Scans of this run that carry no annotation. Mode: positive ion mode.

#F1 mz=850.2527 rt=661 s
355.0702 [100] 356.0709 [32] 371.1009 [29] 429.0880 [22] 299.0619 [22] 223.0634 [21] 341.0168 [18] 357.0695 [17] 359.0297 [16] 372.1008 [13] 281.0517 [13] 285.0081 [12] 445.1201 [11] 430.0905 [10] 297.0833 [10] 266.9995 [9] 300.0634 [7] 73.0465 [6] 373.1024 [6] 342.0193 [5] 149.0425 [5] 224.0638 [4] 446.1241 [4] 286.0119 [4] 225.0404 [4] 282.0502 [4] 360.0266 [4] 301.0617 [4]

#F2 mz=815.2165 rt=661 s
355.0689 [100] 299.0610 [42] 356.0704 [36] 281.0508 [34] 221.0847 [29] 239.0954 [23] 415.0370 [21] 341.0173 [19] 357.0679 [18] 300.0613 [17] 359.0262 [17] 225.0432 [16] 285.0093 [16] 147.0653 [13] 167.0538 [11] 266.9980 [11] 301.0593 [10] 344.9785 [9] 207.0331 [8] 429.0855 [8] 149.0451 [8] 400.9875 [7] 222.0851 [6] 240.0931 [6] 73.0475 [5] 358.0653 [5] 283.0478 [5] 223.0855 [5]

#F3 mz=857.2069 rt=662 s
855.2068 [100] 857.2054 [59] 190.9025 [14] 357.0700 [14] 358.0672 [12] 355.0669 [8] 431.0891 [6] 356.0705 [5] 361.0302 [5] 281.0517 [4] 359.0605 [3] 417.0253 [3] 372.0996 [3] 359.0257 [3] 297.0760 [3] 225.0384 [3] 224.0650 [2] 360.0362 [2] 149.0473 [2]

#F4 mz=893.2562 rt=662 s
355.0701 [100] 356.0719 [38] 299.0609 [28] 359.0273 [27] 371.1016 [24] 281.0520 [23] 429.0881 [22] 223.0635 [19] 341.0161 [18] 357.0681 [17] 285.0095 [15] 221.0828 [13] 239.0930 [11] 149.0437 [11] 430.0907 [10] 415.0339 [9] 372.1004 [8] 225.0429 [8] 445.1206 [8] 300.0616 [8] 342.0184 [8] 167.0535 [7] 297.0823 [6] 360.0260 [6] 373.0900 [6] 431.0885 [6] 266.9958 [5] 361.0280 [5]

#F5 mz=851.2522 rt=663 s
355.0699 [100] 371.1004 [34] 356.0685 [33] 359.0258 [30] 281.0514 [26] 429.0868 [20] 299.0639 [18] 285.0108 [15] 300.0643 [15] 357.0706 [14] 223.0661 [13] 341.0156 [13] 190.9034 [13] 266.9968 [12] 445.1186 [12] 360.0305 [11] 149.0439 [10] 297.0840 [9] 431.0834 [9] 430.0889 [9] 372.1035 [8] 373.0966 [7] 343.0156 [7] 358.0585 [7] 342.0136 [6] 447.1188 [6] 207.0292 [5] 267.9987 [5]

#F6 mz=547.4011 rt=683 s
305.1379 [100] 494.0014 [58] 193.0135 [40] 545.4086 [37] 306.1430 [36] 308.2032 [32] 323.1523 [25] 545.3693 [19] 193.0849 [19] 379.1653 [15]

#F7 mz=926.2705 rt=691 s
355.0690 [100] 371.0996 [52] 356.0696 [48] 429.0896 [41] 223.0636 [34] 359.0279 [33] 299.0602 [30] 357.0653 [27] 281.0510 [24] 372.1028 [23] 430.0963 [18] 445.1203 [18] 341.0216 [17] 285.0094 [16] 431.0800 [14] 266.9971 [12] 373.0921 [12] 297.0811 [11] 225.0421 [10] 360.0312 [9] 361.0265 [9] 342.0155 [8] 300.0645 [8] 446.1227 [7] 503.1070 [7] 224.0605 [7] 358.0705 [7] 221.0864 [6]

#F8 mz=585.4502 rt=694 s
585.4503 [100] 558.0170 [14] 80.9477 [8] 190.9011 [6] 529.3921 [5] 191.0267 [5] 123.0435 [4] 253.1425 [4] 582.3725 [4] 333.1646 [3]

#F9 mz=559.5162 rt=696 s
559.5201 [100] 557.5022 [52] 107.9667 [10] 209.1175 [9] 557.4543 [6] 181.0811 [5] 237.1111 [5]

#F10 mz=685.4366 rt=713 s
685.4360 [100]

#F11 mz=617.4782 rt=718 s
559.5177 [100] 560.5186 [41] 540.0069 [39] 615.5789 [25] 477.9909 [16] 558.0193 [16] 393.9737 [8] 455.9888 [7] 561.5262 [7] 475.9908 [7] 331.9515 [5] 415.9710 [5] 351.9572 [3] 457.9863 [3] 373.9607 [3] 290.9323 [3] 540.9971 [2] 353.9474 [2] 413.9800 [2] 395.9598 [2] 478.9767 [2] 291.9399 [2] 311.9474 [2] 371.9687 [2]

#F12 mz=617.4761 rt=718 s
559.5176 [100] 540.0083 [42] 560.5212 [37] 615.5798 [26] 477.9906 [22] 558.0156 [16] 393.9699 [11] 475.9984 [10] 413.9774 [9] 455.9846 [8] 561.5223 [5] 351.9612 [4] 415.9755 [4] 457.9814 [4] 331.9526 [3] 353.9518 [3] 290.9258 [3] 494.0060 [3] 247.9332 [3] 289.9407 [2] 391.9781 [2] 373.9637 [2]

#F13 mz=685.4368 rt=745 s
685.4365 [100] 226.9516 [8] 193.0830 [6] 683.4464 [5] 90.9778 [5] 137.0588 [4] 195.1003 [3]

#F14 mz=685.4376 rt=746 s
685.4380 [100] 237.1106 [5] 683.4305 [5] 226.9503 [4] 206.8929 [3] 243.9401 [3] 64.9772 [3]

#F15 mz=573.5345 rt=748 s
573.5332 [100] 421.2330 [5] 311.1432 [4] 107.9676 [4] 571.4493 [4] 209.0750 [4]

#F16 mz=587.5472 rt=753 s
587.5495 [100] 585.5317 [52] 123.0394 [7] 218.9195 [6] 217.0794 [5] 158.9656 [5] 90.9775 [5] 216.9236 [5] 323.1444 [5] 349.1307 [4] 156.9921 [4]

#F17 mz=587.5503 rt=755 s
587.5472 [100] 585.5373 [21] 585.4752 [6] 90.9762 [5] 158.9652 [5] 351.1520 [5]

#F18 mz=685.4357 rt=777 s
685.4370 [100] 226.9568 [8] 683.3530 [7] 197.0785 [7] 683.4402 [6] 216.9217 [6] 132.9838 [5] 158.9634 [5]

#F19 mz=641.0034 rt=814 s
602.0181 [100] 622.0266 [53] 603.0224 [38]

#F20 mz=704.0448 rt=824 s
644.0121 [100] 645.0129 [11] 602.0330 [10] 685.9771 [5] 622.0356 [5]

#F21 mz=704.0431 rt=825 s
644.0101 [100] 602.0267 [10] 685.9774 [5] 622.0200 [5]

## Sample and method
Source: Homo sapiens
Acquired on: maXis
Preparation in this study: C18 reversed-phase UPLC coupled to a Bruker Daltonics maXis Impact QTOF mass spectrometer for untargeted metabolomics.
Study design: Untargeted metabolomics of human fecal and plasma samples, a subset of two larger datasets, matched between the two sample types.
Method: C18 RP-UPLC, Bruker maXis Impact
Dataset: ONR Fecal match - ONR Plasma match
Tags: human feces, human plasma
Repository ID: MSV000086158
